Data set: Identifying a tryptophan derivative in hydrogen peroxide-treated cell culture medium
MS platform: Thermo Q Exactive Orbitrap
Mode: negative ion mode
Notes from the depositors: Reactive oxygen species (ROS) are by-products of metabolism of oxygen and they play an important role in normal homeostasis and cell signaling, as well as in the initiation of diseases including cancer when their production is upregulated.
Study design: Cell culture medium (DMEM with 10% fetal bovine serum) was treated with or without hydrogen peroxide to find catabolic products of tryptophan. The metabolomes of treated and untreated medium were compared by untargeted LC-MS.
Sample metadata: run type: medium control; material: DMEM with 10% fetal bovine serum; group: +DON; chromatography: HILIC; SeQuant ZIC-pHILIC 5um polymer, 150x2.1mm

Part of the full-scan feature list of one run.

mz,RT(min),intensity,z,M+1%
98.955,14.39,6.1e5,-,-
216.909,14.39,4.4e5,-,-
88.987,14.41,3.5e5,-,-
123.901,14.43,2.9e5,-,-
88.987,14.48,8.5e5,1,2
106.040,14.48,8.4e5,1,4
107.035,14.48,2.7e5,-,-
75.008,14.55,5.8e5,-,-
96.959,14.57,9.1e7,-,-
314.877,14.59,2.7e5,-,-
152.917,14.61,2.5e5,-,-
136.939,14.61,2.4e5,1,14
216.909,14.63,1.5e6,-,-
96.976,14.63,1.4e6,-,-
96.941,14.63,1.4e6,-,-
195.926,14.63,6.4e5,-,-
194.877,14.63,3.9e5,-,-
254.894,14.63,3.5e5,-,-
96.959,14.66,1.2e8,1,0
194.927,14.66,4.5e7,1,0
97.958,14.66,8.6e5,-,-
176.916,14.66,6.6e5,-,-
118.941,14.68,1.0e6,-,-
194.976,14.70,3.3e5,-,-
96.942,14.73,5.5e5,-,-
138.970,14.79,3.7e5,-,-
174.937,14.84,1.2e6,-,-
270.925,14.90,7.5e5,-,-
252.915,14.90,2.9e5,-,-
106.040,15.34,8.4e5,-,-
107.035,15.34,3.0e5,-,-
209.009,17.03,2.7e5,1,8
194.905,17.52,4.2e5,-,-
116.927,17.52,3.9e5,-,-
194.905,18.19,5.9e5,-,-
116.927,18.19,5.8e5,-,-
112.936,18.55,5.3e5,-,-
154.946,18.99,2.7e5,-,-
172.957,19.04,1.6e6,-,-
145.097,19.04,6.5e5,1,6
